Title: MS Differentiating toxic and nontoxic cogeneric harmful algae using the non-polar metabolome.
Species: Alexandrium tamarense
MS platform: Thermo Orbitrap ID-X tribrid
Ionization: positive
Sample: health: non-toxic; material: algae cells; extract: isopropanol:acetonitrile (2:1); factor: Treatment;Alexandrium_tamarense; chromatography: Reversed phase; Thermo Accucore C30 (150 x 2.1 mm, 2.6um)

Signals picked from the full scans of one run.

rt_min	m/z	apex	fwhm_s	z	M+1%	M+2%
0.81	298.222	4.8e5	3	-	-	-
0.81	204.123	4.7e5	2	-	-	-
0.81	227.175	4.6e5	3	-	-	-
0.81	367.043	3.8e5	8	-	-	-
0.81	332.170	3.3e5	3	-	-	-
0.81	337.114	3.1e5	10	-	-	-
0.82	400.233	6.2e5	4	1	19	-
0.82	389.192	4.3e5	2	-	-	-
0.82	256.154	3.4e5	3	-	-	-
0.82	286.165	2.7e5	3	-	-	-
0.83	608.343	2.6e5	6	-	-	-
0.84	424.233	3.7e5	4	1	29	34
0.84	200.128	3.5e5	3	-	-	-
0.85	251.185	4.5e5	3	-	-	-
0.85	280.082	3.2e5	5	-	-	-
0.85	344.207	8.7e5	4	1	15	-
0.85	372.165	6.4e5	4	1	19	-
0.85	267.123	2.8e5	5	-	-	-
0.85	214.144	2.6e5	4	-	-	-
0.86	417.223	1.3e6	4	1	19	-
0.86	560.343	1.1e6	4	1	31	-
0.86	340.139	8.6e5	3	1	14	-
0.86	239.128	5.3e5	4	-	-	-
0.86	356.243	4.9e5	4	1	17	-
0.86	412.233	3.9e5	6	1	30	-
0.86	291.123	3.4e5	3	-	-	-
0.86	249.112	2.9e5	3	-	-	-
0.87	414.194	5.9e5	3	1	28	-
0.87	383.695	2.7e5	4	2	29	-
0.87	284.186	2.7e5	4	-	-	-
0.88	384.238	5.8e5	3	-	-	-
0.88	459.252	2.6e5	3	-	-	-
0.89	253.063	1.4e6	15	-	-	-
0.89	272.034	3.8e5	9	-	-	-
0.89	489.269	3.3e5	3	-	-	-
0.89	534.327	3.0e5	4	1	30	-
0.90	171.149	1.4e6	3	1	10	-
0.90	351.180	7.0e5	4	1	23	-
0.90	345.272	3.8e5	3	1	27	-
0.91	396.238	8.9e5	5	1	31	-
0.91	237.149	7.8e5	3	1	14	-
0.91	257.128	6.2e5	3	-	-	-
0.91	275.139	4.3e5	3	-	-	-
0.91	343.259	2.6e5	3	-	-	-
0.92	348.326	6.0e5	4	1	24	-
0.92	376.233	4.0e5	4	1	19	-
0.92	494.327	3.2e5	3	1	33	-
0.93	432.259	3.7e5	4	1	17	17
0.93	346.310	2.9e5	5	-	-	-
0.94	484.348	7.9e5	4	2	45	-
0.94	528.374	6.5e5	4	2	57	-
0.94	550.387	4.8e5	4	2	71	-
0.94	572.400	3.8e5	4	2	64	-
0.95	950.662	9.0e5	4	1	57	16
0.95	506.361	6.9e5	4	2	56	-
0.95	462.335	5.7e5	4	2	54	-
0.95	994.688	4.4e5	4	1	68	-
0.95	440.322	3.6e5	4	2	45	-
0.95	698.390	2.7e5	4	-	-	-
0.96	774.558	2.4e6	4	1	38	10
0.96	818.584	2.4e6	4	1	42	12
0.96	548.307	2.2e6	4	1	28	4
0.96	862.610	2.1e6	4	1	42	10
0.96	730.531	2.0e6	4	1	42	10
0.96	906.636	1.4e6	4	1	46	13
0.96	642.479	8.1e5	4	1	29	-
0.96	618.385	3.5e5	4	1	33	-
0.97	686.505	1.3e6	4	1	38	8
0.97	553.262	8.9e5	3	1	28	-
0.97	531.280	4.1e5	3	1	27	-
0.97	263.164	3.9e5	3	1	19	-
0.97	598.453	3.7e5	4	1	29	-
0.97	442.337	3.0e5	3	-	-	-
0.97	619.479	5.1e5	4	1	38	-
0.97	528.353	3.4e5	3	1	28	-
0.98	273.123	5.6e5	3	1	13	-
0.98	238.087	4.1e5	8	-	-	-
0.98	283.154	3.9e5	3	-	-	-
0.98	328.212	3.9e5	3	1	17	-
0.98	649.467	3.5e5	7	-	-	-
0.98	246.206	2.9e5	3	-	-	-
0.98	228.196	2.7e5	4	-	-	-
0.98	223.133	2.7e5	3	-	-	-
0.99	697.209	3.8e5	4	1	43	-
1.00	552.353	1.3e6	4	1	33	5
1.00	524.322	1.1e6	4	1	33	-
1.01	343.188	6.7e5	3	1	16	-
1.01	529.277	3.4e5	3	1	27	-
1.02	453.278	6.9e5	3	1	26	-
1.02	408.220	5.8e5	3	1	30	-
1.02	712.369	4.2e5	5	1	42	11
1.02	390.210	3.8e5	3	1	20	-
1.02	495.325	3.4e5	3	1	30	-
1.02	500.379	3.1e5	4	1	33	-
1.04	576.353	7.0e5	4	1	32	-
1.04	386.171	2.6e5	3	-	-	-
1.05	578.369	1.2e6	14	1	38	6
1.05	594.364	9.6e5	10	1	38	6
1.05	415.211	3.1e5	3	-	-	-
1.05	698.390	3.1e5	8	-	-	-
